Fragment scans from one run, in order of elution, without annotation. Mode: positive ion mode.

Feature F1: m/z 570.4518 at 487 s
m/z, intensidad
89.0602, 335
107.0708, 47
133.0858, 999
134.0887, 78
175.0923, 31
177.1114, 441
178.1136, 66
195.1227, 36
221.1362, 66
283.1741, 66
327.2019, 61
371.2230, 491
372.2278, 97
570.4506, 39

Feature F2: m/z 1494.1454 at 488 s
m/z, intensidad
145.1007, 578
171.1165, 557
614.3427, 553
614.8453, 513
644.3536, 679
644.8552, 598
674.3637, 821
674.8669, 659
704.3742, 820
704.8738, 756
734.3848, 984
734.8870, 885
764.3940, 910
764.8947, 792
794.4046, 921
794.9055, 942
795.4081, 518
824.4150, 902
824.9144, 999
825.4174, 552
854.4261, 954
854.9252, 988
855.4280, 561
884.4351, 958
884.9347, 918
885.4387, 550
914.4421, 880
914.9456, 945
944.4537, 767
944.9574, 776
974.4650, 638
974.9651, 733
1004.4748, 608
1004.9771, 692
1034.4840, 525
1034.9865, 559

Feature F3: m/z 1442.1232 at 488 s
m/z, intensidad
143.0848, 500
145.1009, 542
171.1169, 511
197.1311, 478
571.3245, 550
601.3340, 579
631.3442, 703
631.8481, 540
661.3539, 727
661.8561, 594
691.3668, 891
691.8663, 680
721.3769, 858
721.8802, 824
751.3857, 935
751.8892, 759
752.3901, 599
781.3970, 999
781.8994, 710
782.4001, 490
811.4068, 958
811.9080, 875
812.4117, 557
841.4182, 842
841.9173, 836
871.4257, 972
871.9283, 751
901.4366, 763
901.9409, 812
931.4466, 798
931.9507, 793
961.4611, 502
961.9570, 598
962.4601, 507
991.9672, 571
1051.9902, 497

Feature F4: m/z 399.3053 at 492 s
m/z, intensidad
175.0151, 139
231.0749, 62
232.0831, 16
249.0868, 17
399.3067, 999

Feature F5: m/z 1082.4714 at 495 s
m/z, intensidad
131.0857, 346
143.0850, 337
145.1026, 351
155.0854, 347
157.1013, 288
167.0841, 294
169.1022, 391
171.1177, 394
195.1157, 369
197.1320, 419
223.1465, 299
247.1457, 341
415.9072, 338
435.9148, 404
455.9207, 348
456.2542, 391
475.9304, 469
476.2602, 417
495.9357, 440
496.2687, 578
515.9431, 657
516.2767, 409
535.9476, 579
536.2837, 622
536.6142, 324
555.9545, 710
556.2900, 932
556.6241, 317
575.9630, 747
576.3024, 999
576.6330, 389
595.9690, 559
596.3015, 627
596.6424, 325
615.9769, 293
616.3102, 463

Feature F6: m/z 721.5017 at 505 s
m/z, intensidad
117.0704, 20
129.0706, 28
133.0846, 18
721.4987, 999

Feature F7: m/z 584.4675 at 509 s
m/z, intensidad
89.0594, 260
133.0857, 999
134.0877, 147
177.1104, 336
221.1416, 71
371.2237, 623
372.2339, 98
558.0108, 96
581.3599, 80

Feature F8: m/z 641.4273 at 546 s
m/z, intensidad
117.0891, 60
175.1348, 50
184.0756, 55
389.2472, 63
505.3266, 54
641.4290, 999

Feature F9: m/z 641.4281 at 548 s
m/z, intensidad
389.2436, 72
447.2896, 45
641.4268, 999

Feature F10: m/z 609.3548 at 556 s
m/z, intensidad
105.0695, 51
119.0843, 76
133.0999, 56
287.2721, 228
288.2769, 95
489.3145, 142
490.3146, 52
549.3351, 402
550.3375, 198
609.3560, 999

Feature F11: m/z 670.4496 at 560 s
m/z, intensidad
313.2859, 56
447.2937, 42
622.0226, 96
670.4526, 999

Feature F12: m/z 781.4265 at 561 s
m/z, intensidad
125.0001, 22
145.1062, 21
184.0733, 999
185.0769, 34
339.3048, 123
340.3090, 38
541.3472, 21
601.3617, 28
661.3907, 54
662.3892, 28
721.4072, 194
722.4173, 84
781.4299, 694

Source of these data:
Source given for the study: food metagenome
Instrument: maXis
Preparation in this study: Standard ethanol extraction of food; C18 reversed-phase UHPLC, Bruker maXis Impact, positive polarity LC-MS/MS.
Material: food
Extract: ethanol
Method: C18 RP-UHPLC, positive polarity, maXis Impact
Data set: GFOP - Food - Plate9 complex
Tags: Global FoodOmics, GFOP, food, complex, metabolome, microbiome
Accession: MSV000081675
